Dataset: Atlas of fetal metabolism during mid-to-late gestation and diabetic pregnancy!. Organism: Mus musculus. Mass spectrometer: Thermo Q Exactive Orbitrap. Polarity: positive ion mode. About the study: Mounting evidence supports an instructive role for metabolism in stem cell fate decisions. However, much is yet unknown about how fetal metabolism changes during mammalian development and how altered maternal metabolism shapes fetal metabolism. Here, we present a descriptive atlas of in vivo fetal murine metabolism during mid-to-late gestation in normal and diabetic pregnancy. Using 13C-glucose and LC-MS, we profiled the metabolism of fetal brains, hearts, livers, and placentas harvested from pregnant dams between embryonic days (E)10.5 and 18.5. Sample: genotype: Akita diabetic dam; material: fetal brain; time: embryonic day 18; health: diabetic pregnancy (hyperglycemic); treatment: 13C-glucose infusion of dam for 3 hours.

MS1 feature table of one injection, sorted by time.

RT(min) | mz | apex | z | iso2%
18.86 | 606.7496 | 5.1e4 | - | -
18.86 | 80.9540 | 4.3e4 | - | -
18.86 | 176.8478 | 3.7e4 | - | -
18.86 | 744.6605 | 2.8e4 | 1 | 51
18.86 | 160.9076 | 2.4e4 | - | -
18.86 | 608.7475 | 1.8e4 | - | -
18.86 | 160.9063 | 1.8e4 | - | -
18.86 | 844.6163 | 1.7e4 | 1 | -
18.86 | 94.9324 | 1.6e4 | - | -
18.86 | 482.7497 | 1.4e4 | - | -
18.86 | 782.6150 | 1.3e4 | - | -
18.86 | 340.8023 | 1.3e4 | - | -
18.86 | 806.6608 | 1.3e4 | - | -
18.86 | 94.9258 | 1.2e4 | - | -
18.86 | 94.9536 | 1.2e4 | - | -
18.86 | 946.5692 | 1.2e4 | - | -
18.86 | 200.9201 | 1.0e4 | - | -
18.86 | 734.6680 | 9.7e3 | - | -
18.86 | 633.7144 | 9.4e3 | - | -
18.86 | 546.7474 | 9.2e3 | - | -
18.86 | 708.7024 | 9.0e3 | - | -
18.86 | 602.7131 | 8.9e3 | - | -
18.86 | 702.6683 | 8.9e3 | - | -
18.86 | 653.6905 | 8.9e3 | - | -
18.91 | 360.8118 | 1.7e5 | - | -
18.91 | 322.8561 | 1.4e5 | - | -
18.91 | 218.8648 | 1.1e5 | - | -
18.91 | 622.7234 | 8.2e4 | - | -
18.91 | 262.8543 | 6.1e4 | - | -
18.91 | 422.8119 | 6.0e4 | - | -
18.91 | 560.7233 | 3.5e4 | - | -
18.91 | 462.7654 | 3.4e4 | - | -
18.91 | 338.8041 | 3.3e4 | - | -
18.91 | 421.1710 | 2.7e4 | - | -
18.91 | 722.6781 | 2.6e4 | - | -
18.91 | 706.7049 | 2.0e4 | - | -
18.91 | 524.7656 | 1.8e4 | - | -
18.91 | 222.9008 | 1.8e4 | - | -
18.91 | 94.9049 | 1.8e4 | - | -
18.91 | 164.8968 | 1.7e4 | - | -
18.91 | 424.8097 | 1.7e4 | - | -
18.91 | 598.6782 | 1.6e4 | - | -
18.91 | 562.7217 | 1.5e4 | - | -
18.91 | 724.6773 | 1.3e4 | - | -
18.91 | 498.7237 | 1.2e4 | - | -
18.91 | 582.7050 | 1.1e4 | - | -
18.91 | 420.7497 | 1.0e4 | - | -
18.91 | 351.0973 | 9.9e3 | - | -
18.91 | 176.8863 | 9.6e3 | - | -
18.91 | 436.7227 | 9.6e3 | - | -
18.91 | 351.1295 | 9.4e3 | - | -
18.91 | 684.6908 | 9.3e3 | - | -
18.91 | 683.6914 | 9.1e3 | - | -
18.91 | 791.6341 | 9.0e3 | - | -
18.91 | 898.5451 | 7.7e3 | - | -
18.91 | 784.6131 | 6.3e3 | - | -
18.97 | 376.7857 | 2.0e5 | - | -
18.97 | 314.7856 | 1.9e5 | - | -
18.97 | 238.8744 | 1.6e5 | - | -
18.97 | 140.9169 | 1.1e5 | - | -
18.97 | 243.9793 | 1.1e5 | - | -
18.97 | 438.7857 | 1.1e5 | - | -
18.97 | 180.8706 | 9.3e4 | - | -
18.97 | 234.8386 | 8.1e4 | - | -
18.97 | 476.7415 | 8.1e4 | - | -
18.97 | 460.7675 | 8.1e4 | - | -
18.97 | 300.8099 | 7.7e4 | - | -
18.97 | 378.7836 | 7.6e4 | - | -
18.97 | 638.6970 | 6.8e4 | - | -
18.97 | 316.7836 | 6.6e4 | - | -
18.97 | 398.7677 | 6.3e4 | - | -
18.97 | 79.9899 | 6.0e4 | - | -
18.97 | 538.7415 | 5.6e4 | - | -
18.97 | 522.7678 | 5.3e4 | - | -
18.97 | 362.8097 | 4.9e4 | - | -
18.97 | 660.6788 | 4.9e4 | 1 | 54
18.97 | 354.7779 | 4.3e4 | - | -
18.97 | 624.7217 | 4.1e4 | - | -
18.97 | 137.9796 | 4.1e4 | - | -
18.97 | 478.7396 | 3.9e4 | - | -
18.97 | 324.8539 | 3.7e4 | - | -
18.97 | 414.7419 | 3.7e4 | - | -
18.97 | 440.7837 | 3.6e4 | - | -
18.97 | 172.9186 | 3.5e4 | - | -
18.97 | 240.8724 | 3.3e4 | - | -
18.97 | 640.6954 | 3.2e4 | 1 | 41
18.97 | 760.6347 | 3.0e4 | - | -
18.97 | 540.7395 | 2.9e4 | - | -
18.97 | 160.9240 | 2.6e4 | - | -
18.97 | 738.6521 | 2.6e4 | - | -
18.97 | 370.7518 | 2.5e4 | - | -
18.97 | 160.8799 | 2.4e4 | - | -
18.97 | 762.6334 | 2.0e4 | - | -
18.97 | 400.7658 | 2.0e4 | - | -
18.97 | 98.9258 | 1.9e4 | - | -
18.97 | 160.8950 | 1.8e4 | - | -
18.97 | 860.5909 | 1.8e4 | 1 | 87
18.97 | 740.6513 | 1.7e4 | 1 | 71
18.97 | 416.7398 | 1.6e4 | - | -
18.97 | 356.7758 | 1.5e4 | - | -
18.97 | 611.7003 | 1.3e4 | - | -
18.97 | 669.6650 | 1.2e4 | - | -
18.97 | 682.6601 | 1.2e4 | - | -
18.97 | 824.6347 | 1.2e4 | - | -
18.97 | 753.6458 | 1.2e4 | - | -
18.97 | 703.6684 | 1.1e4 | - | -
18.97 | 733.6687 | 1.1e4 | - | -
18.97 | 250.0361 | 1.1e4 | - | -
18.97 | 380.7817 | 1.1e4 | - | -
18.97 | 711.6557 | 1.1e4 | - | -
18.97 | 112.9310 | 1.1e4 | - | -
18.97 | 260.8973 | 1.0e4 | - | -
18.97 | 626.7226 | 1.0e4 | - | -
18.97 | 81.9880 | 9.9e3 | - | -
18.97 | 302.8081 | 9.8e3 | - | -
18.97 | 960.5472 | 9.6e3 | - | -
18.97 | 800.5873 | 9.4e3 | - | -
18.97 | 680.6509 | 9.0e3 | - | -
18.97 | 699.6655 | 9.0e3 | - | -
18.97 | 591.7231 | 8.5e3 | - | -
18.97 | 342.8262 | 8.1e3 | - | -
18.97 | 621.6900 | 7.6e3 | - | -
18.97 | 864.5888 | 7.1e3 | - | -
19.03 | 288.0051 | 1.2e5 | 1 | 18
19.03 | 198.9218 | 8.0e4 | - | -
19.03 | 277.0933 | 7.0e4 | 1 | -
19.03 | 94.9193 | 3.5e4 | - | -
19.03 | 576.6969 | 2.6e4 | - | -
19.03 | 273.0720 | 1.6e4 | - | -
19.03 | 245.9778 | 1.5e4 | - | -
19.03 | 838.6087 | 1.5e4 | - | -
19.03 | 280.8263 | 1.4e4 | - | -
19.03 | 94.9547 | 1.4e4 | - | -
19.03 | 198.8976 | 1.2e4 | - | -
19.03 | 798.5900 | 1.1e4 | - | -
19.03 | 691.6787 | 1.1e4 | - | -
19.03 | 778.6070 | 1.1e4 | - | -
19.03 | 372.7500 | 1.0e4 | - | -
19.03 | 178.8469 | 1.0e4 | - | -
19.03 | 139.9773 | 9.4e3 | - | -
19.03 | 750.6422 | 8.9e3 | - | -
19.03 | 811.6103 | 8.3e3 | - | -
19.03 | 783.6460 | 7.9e3 | - | -
19.03 | 614.6523 | 7.3e3 | - | -
19.03 | 700.6318 | 7.2e3 | - | -
19.09 | 232.0391 | 5.8e4 | - | -
19.09 | 676.6528 | 2.7e4 | - | -
19.09 | 94.9393 | 2.6e4 | - | -
19.09 | 678.6511 | 1.9e4 | - | -
19.09 | 776.6080 | 1.6e4 | - | -
19.09 | 822.6351 | 1.6e4 | - | -
19.09 | 578.6952 | 1.4e4 | - | -
19.09 | 250.0941 | 1.2e4 | - | -
19.09 | 764.6340 | 1.0e4 | - | -
19.09 | 618.6875 | 1.0e4 | - | -
19.09 | 700.6641 | 9.8e3 | - | -
19.09 | 842.6103 | 9.7e3 | - | -
19.09 | 610.7008 | 9.4e3 | - | -
19.09 | 878.5627 | 9.4e3 | - | -
19.09 | 350.0051 | 8.6e3 | - | -
19.09 | 668.6638 | 8.0e3 | - | -
19.09 | 569.7093 | 6.7e3 | - | -
19.15 | 153.9570 | 1.9e4 | - | -
19.15 | 157.9788 | 1.5e4 | - | -
19.15 | 710.6558 | 9.9e3 | - | -
19.15 | 840.6079 | 9.8e3 | - | -
19.15 | 619.6874 | 8.8e3 | - | -
19.15 | 649.6871 | 8.5e3 | - | -
19.15 | 719.6420 | 8.4e3 | - | -
19.15 | 514.6972 | 7.4e3 | - | -
19.15 | 922.5911 | 6.5e3 | - | -
19.15 | 118.0999 | 5.7e3 | - | -
19.20 | 250.0051 | 1.1e4 | - | -
19.20 | 279.0916 | 8.6e3 | - | -
19.20 | 561.7228 | 7.5e3 | - | -
19.32 | 212.0628 | 3.2e4 | - | -
19.32 | 250.0632 | 9.4e3 | - | -
19.32 | 135.0799 | 4.9e3 | - | -
19.38 | 250.0920 | 8.7e3 | - | -
19.38 | 579.7009 | 6.0e3 | - | -
19.44 | 568.7095 | 7.6e3 | - | -
19.44 | 198.0061 | 6.1e3 | - | -
19.44 | 599.7094 | 5.9e3 | - | -
19.49 | 212.1025 | 2.2e4 | - | -
19.55 | 212.1263 | 4.5e4 | - | -
19.55 | 500.6988 | 6.3e3 | - | -
19.55 | 456.7190 | 5.8e3 | - | -
19.61 | 372.7759 | 1.7e4 | - | -
19.61 | 332.7869 | 1.4e4 | - | -
19.61 | 418.7538 | 1.3e4 | - | -
19.61 | 239.1477 | 6.1e3 | - | -
19.61 | 134.0804 | 5.3e3 | - | -
19.61 | 342.1681 | 5.3e3 | - | -
19.61 | 197.1525 | 5.1e3 | - | -
19.61 | 484.7253 | 4.8e3 | - | -
19.66 | 254.8636 | 2.9e4 | - | -
19.66 | 336.8086 | 2.2e4 | - | -
19.66 | 290.8305 | 2.0e4 | - | -
19.66 | 454.7217 | 1.2e4 | - | -
19.66 | 292.8287 | 9.5e3 | - | -
